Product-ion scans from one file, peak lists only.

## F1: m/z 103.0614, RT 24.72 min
[60.0558, 1000];[86.0349, 194];
[103.0614, 156]
